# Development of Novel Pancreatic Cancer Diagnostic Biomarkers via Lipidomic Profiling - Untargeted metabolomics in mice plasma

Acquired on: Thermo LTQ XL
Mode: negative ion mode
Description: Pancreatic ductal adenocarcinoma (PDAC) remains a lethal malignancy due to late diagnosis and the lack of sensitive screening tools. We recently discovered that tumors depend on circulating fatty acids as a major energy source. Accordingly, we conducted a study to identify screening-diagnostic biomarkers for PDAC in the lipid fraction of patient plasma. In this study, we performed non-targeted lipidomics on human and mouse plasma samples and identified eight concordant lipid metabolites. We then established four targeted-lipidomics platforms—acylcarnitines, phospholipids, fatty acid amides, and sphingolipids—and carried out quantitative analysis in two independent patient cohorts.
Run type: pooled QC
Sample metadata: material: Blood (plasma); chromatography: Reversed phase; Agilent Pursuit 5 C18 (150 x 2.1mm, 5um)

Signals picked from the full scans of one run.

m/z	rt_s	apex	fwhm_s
327.2	261	3.3e6	5
669.6	262	5.8e5	8
745.6	262	3.5e5	7
659.5	262	2.3e5	4
349.3	265	8.9e5	4
313.3	265	3.9e5	16
347.3	266	9.6e5	4
363.2	267	6.3e6	5
299.3	267	5.8e5	6
279.2	268	1.2e6	5
282.2	268	3.0e5	7
480.3	269	2.3e6	5
568.4	269	1.4e6	8
461.3	269	7.9e5	6
374.2	269	4.4e5	7
363.2	269	4.1e5	6
283.3	269	2.4e5	4
377.3	274	5.4e5	8
355.3	274	3.1e5	20
297.3	275	2.6e5	5
461.3	277	4.9e6	6
326.3	277	4.3e6	5
327.3	277	9.2e5	5
299.3	278	5.7e5	5
857.5	280	1.2e6	9
475.3	281	2.4e7	5
340.3	281	2.0e7	5
296.3	281	9.0e6	5
465.3	281	1.3e6	10
833.5	281	5.9e5	7
431.3	281	5.8e5	3
115.3	281	4.1e5	7
883.5	282	6.8e5	7
859.5	284	3.9e5	6
341.3	285	6.2e5	6
355.3	285	5.1e5	6
369.3	285	5.1e5	6
327.3	285	4.6e5	7
383.3	285	3.3e5	5
897.5	289	7.7e5	5
379.3	291	4.9e5	4
391.3	292	5.1e6	5
377.3	292	1.4e6	6
411.3	292	5.4e5	4
489.3	293	1.7e6	4
310.3	293	5.6e5	4
873.5	293	4.4e5	7
354.3	294	1.2e6	4
849.5	295	6.2e5	5
146.0	295	2.9e5	3
115.3	295	4.1e5	4
899.5	295	3.5e5	4
77.2	295	2.8e5	8
93.4	295	2.6e5	3
106.1	295	2.0e5	7
885.5	297	2.6e6	10
115.3	297	3.1e5	21
875.5	299	3.0e5	5
862.5	299	1.8e5	4
861.5	301	3.2e5	9
881.5	301	2.9e5	5
489.3	303	4.6e6	5
354.3	303	3.6e6	4
857.5	303	3.4e5	5
503.3	308	1.4e7	6
324.3	308	3.7e6	7
368.3	308	9.0e6	7
459.3	308	2.2e5	4
115.3	310	2.0e5	7
901.5	312	1.3e6	5
465.3	312	1.0e6	5
115.3	312	5.1e5	5
146.0	312	4.2e5	5
77.2	312	3.5e5	7
115.4	312	3.0e5	6
93.4	312	2.5e5	10
877.5	313	1.2e6	7
383.3	317	3.1e5	7
397.4	317	2.3e5	7
411.4	317	2.2e5	5
503.3	319	1.4e6	5
368.3	319	8.4e5	5
419.3	321	1.8e7	5
455.3	321	1.5e6	5
403.3	321	1.2e6	5
439.3	321	1.2e6	5
337.3	321	6.1e5	5
579.4	321	4.8e5	5
457.3	321	4.7e5	4
352.3	323	2.7e5	6
487.3	323	2.6e5	5
449.3	325	1.0e6	4
886.6	325	2.1e5	5
146.0	325	1.6e5	18
481.3	328	2.7e5	4
445.3	328	3.4e6	4
383.4	328	2.2e5	17
397.4	328	2.0e5	31
369.3	328	1.9e5	12
411.4	328	1.7e5	21
861.6	328	9.3e4	5
433.3	330	4.0e5	6
352.3	334	1.3e6	6
487.3	334	9.5e5	5
355.3	334	2.3e5	7
425.4	334	1.5e5	22
327.3	334	7.9e4	16
313.3	334	7.9e4	23
338.3	336	1.1e6	5
473.3	336	6.8e5	5
531.4	336	2.5e5	4
299.3	336	8.4e4	29
396.3	337	1.7e5	4
285.2	339	6.5e4	29
453.4	340	6.1e4	9
719.6	342	3.2e5	6
729.6	342	2.4e5	6
778.6	342	9.8e4	5
113.0	342	8.4e4	21
398.3	343	1.5e5	5
699.6	343	1.4e5	6
643.6	349	3.5e5	6
653.6	349	3.0e5	6
366.3	349	2.6e5	6
501.3	349	2.2e5	6
257.2	349	4.7e4	7
447.3	353	9.0e4	4
380.4	354	6.5e5	6
515.4	354	4.5e5	6
398.3	354	3.3e5	5
533.3	354	1.8e5	6
549.3	355	1.9e5	5
745.5	355	1.1e5	5
370.3	355	9.4e4	10
414.3	356	3.0e5	5
824.5	359	3.8e4	8
366.3	359	2.5e5	5
501.3	359	2.3e5	5
173.0	359	1.2e5	26
341.3	359	2.9e4	8
313.3	360	3.8e4	9
271.2	360	3.3e4	8
380.4	368	1.6e6	6
515.4	368	9.5e5	6
698.6	369	4.2e4	3
744.6	370	2.7e5	7
600.5	370	6.0e4	4
800.5	370	8.7e4	7
243.2	372	2.6e4	12
850.6	374	3.6e4	5
175.0	375	5.3e4	17
299.3	375	3.1e4	16
257.2	375	2.6e4	10
285.2	375	2.6e4	16
313.3	375	2.4e4	13
271.2	375	2.3e4	10
187.0	376	6.9e4	18
826.6	378	8.1e4	7
423.3	382	8.7e4	6
439.4	382	3.4e4	6
425.4	382	3.4e4	14
411.4	382	3.0e4	16
453.4	382	2.6e4	12
747.6	383	1.3e5	5
659.5	383	5.3e4	4
449.3	383	4.2e4	5
437.3	383	2.2e4	11
850.6	387	4.8e4	7
762.5	390	2.1e5	5
327.3	390	2.7e4	18
513.3	391	3.1e4	4
356.3	391	2.7e4	5
582.5	393	1.7e5	5
826.6	393	8.6e4	6
738.5	396	9.2e4	6
303.2	397	1.6e4	6
138.0	397	1.5e4	11
451.3	397	1.1e4	6
764.5	401	3.8e4	8
802.6	402	8.4e4	12
714.5	403	6.4e4	8
103.0	408	1.2e5	17
746.5	408	1.1e5	5
740.5	408	7.6e4	7
250.1	408	6.6e4	57
111.0	408	1.7e4	19
828.6	409	9.0e4	10
187.0	409	6.7e4	9
175.0	409	5.3e4	8
239.1	409	2.2e4	12
173.0	415	9.4e4	7
411.4	416	1.0e5	4
722.5	417	1.8e6	6
77.2	419	2.2e5	8
115.3	419	2.0e5	8
303.2	419	2.0e5	6
115.3	419	1.8e5	4
467.4	419	1.8e5	8
453.4	419	1.8e5	10
106.1	419	1.6e5	4
